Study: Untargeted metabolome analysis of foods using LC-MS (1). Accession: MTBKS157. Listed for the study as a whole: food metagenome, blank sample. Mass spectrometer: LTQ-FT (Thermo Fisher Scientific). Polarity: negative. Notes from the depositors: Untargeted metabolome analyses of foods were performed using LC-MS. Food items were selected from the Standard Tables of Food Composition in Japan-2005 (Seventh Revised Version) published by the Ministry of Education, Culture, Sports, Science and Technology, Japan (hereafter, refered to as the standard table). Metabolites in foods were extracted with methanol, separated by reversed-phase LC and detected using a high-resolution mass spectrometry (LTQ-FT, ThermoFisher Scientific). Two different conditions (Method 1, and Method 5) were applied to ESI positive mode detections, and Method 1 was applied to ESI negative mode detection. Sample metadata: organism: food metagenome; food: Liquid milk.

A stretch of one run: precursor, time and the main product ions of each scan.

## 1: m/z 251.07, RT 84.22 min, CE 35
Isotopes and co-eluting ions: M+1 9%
mz:85.001 int:713
mz:177.167 int:1831
mz:179.021 int:1300
mz:183.193 int:2571
mz:193.199 int:1460
mz:195.195 int:2580
mz:202.914 int:1236
mz:206.121 int:1651
mz:207.095 int:4709
mz:208.098 int:1965
mz:209.237 int:7177
mz:214.789 int:9999
mz:220.916 int:1782
mz:233.056 int:4563

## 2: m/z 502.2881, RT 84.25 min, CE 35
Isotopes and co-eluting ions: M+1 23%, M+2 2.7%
mz:196.009 int:182
mz:305.288 int:9999
mz:456.187 int:301
mz:466.237 int:314
mz:484.101 int:337

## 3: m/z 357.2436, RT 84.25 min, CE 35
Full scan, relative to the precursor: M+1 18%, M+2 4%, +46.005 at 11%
mz:229.220 int:186
mz:243.108 int:257
mz:257.236 int:265
mz:263.319 int:173
mz:271.272 int:280
mz:285.259 int:172
mz:297.163 int:344
mz:299.136 int:201
mz:311.191 int:180
mz:313.228 int:276
mz:321.190 int:144
mz:323.306 int:1305
mz:339.245 int:9999
mz:341.361 int:1130

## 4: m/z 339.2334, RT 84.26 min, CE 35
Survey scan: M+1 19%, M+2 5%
mz:169.997 int:177
mz:182.998 int:1925
mz:184.145 int:169
mz:197.044 int:152
mz:198.122 int:199
mz:239.164 int:140
mz:245.230 int:103
mz:275.327 int:172
mz:281.270 int:130
mz:285.703 int:102
mz:295.265 int:799
mz:321.257 int:9999
mz:323.374 int:1987

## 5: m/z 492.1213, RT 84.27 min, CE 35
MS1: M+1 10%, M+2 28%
mz:220.895 int:110
mz:295.121 int:104
mz:316.235 int:119
mz:319.359 int:100
mz:392.383 int:115
mz:405.355 int:126
mz:407.474 int:135
mz:446.494 int:111
mz:454.242 int:4729
mz:455.443 int:3322
mz:456.329 int:9999
mz:469.232 int:145
mz:473.418 int:434
mz:474.424 int:182

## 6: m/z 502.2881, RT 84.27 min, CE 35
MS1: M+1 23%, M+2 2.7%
mz:196.022 int:105
mz:305.284 int:9999
mz:459.350 int:159
mz:468.091 int:552
mz:485.231 int:125

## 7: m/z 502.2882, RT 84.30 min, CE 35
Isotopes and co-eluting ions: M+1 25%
mz:196.038 int:184
mz:213.994 int:237
mz:287.119 int:320
mz:300.291 int:120
mz:305.291 int:9999
mz:306.371 int:7441
mz:380.931 int:174
mz:423.230 int:236
mz:441.248 int:154
mz:457.244 int:248
mz:467.280 int:133
mz:468.195 int:526
mz:485.181 int:484
mz:488.110 int:127

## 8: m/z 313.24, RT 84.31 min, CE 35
mz:185.098 int:436
mz:185.913 int:608
mz:199.087 int:733
mz:213.117 int:569
mz:227.198 int:384
mz:241.147 int:548
mz:253.201 int:959
mz:267.236 int:974
mz:269.287 int:1958
mz:270.903 int:422
mz:277.806 int:598
mz:295.237 int:9999
mz:296.176 int:597
mz:297.326 int:417

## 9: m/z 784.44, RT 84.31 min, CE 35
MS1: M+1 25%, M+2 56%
mz:299.236 int:213
mz:439.340 int:419
mz:454.378 int:9999
mz:502.397 int:256
mz:504.479 int:256
mz:562.079 int:774
mz:748.530 int:2478
mz:766.432 int:871

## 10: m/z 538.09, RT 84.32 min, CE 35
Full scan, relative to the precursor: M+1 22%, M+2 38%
mz:271.137 int:867
mz:400.208 int:1030
mz:430.318 int:904
mz:446.258 int:1627
mz:478.498 int:3816
mz:484.372 int:737
mz:491.855 int:1789
mz:493.061 int:1719
mz:499.595 int:1892
mz:500.216 int:4121
mz:501.992 int:9999
mz:519.206 int:1159
mz:520.016 int:1828
mz:533.037 int:773

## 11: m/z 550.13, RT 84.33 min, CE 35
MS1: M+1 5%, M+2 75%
mz:201.893 int:1507
mz:219.948 int:7040
mz:259.025 int:740
mz:433.222 int:878
mz:447.121 int:646
mz:454.314 int:9999
mz:469.146 int:725
mz:475.300 int:1086
mz:503.588 int:954
mz:513.619 int:966
mz:514.231 int:4765
mz:517.630 int:513
mz:531.819 int:2069
mz:532.739 int:1354

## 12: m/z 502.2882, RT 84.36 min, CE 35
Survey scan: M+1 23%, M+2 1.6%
mz:213.960 int:120
mz:260.975 int:121
mz:305.293 int:9999
mz:306.373 int:5419
mz:413.297 int:128
mz:468.255 int:679
mz:485.202 int:461
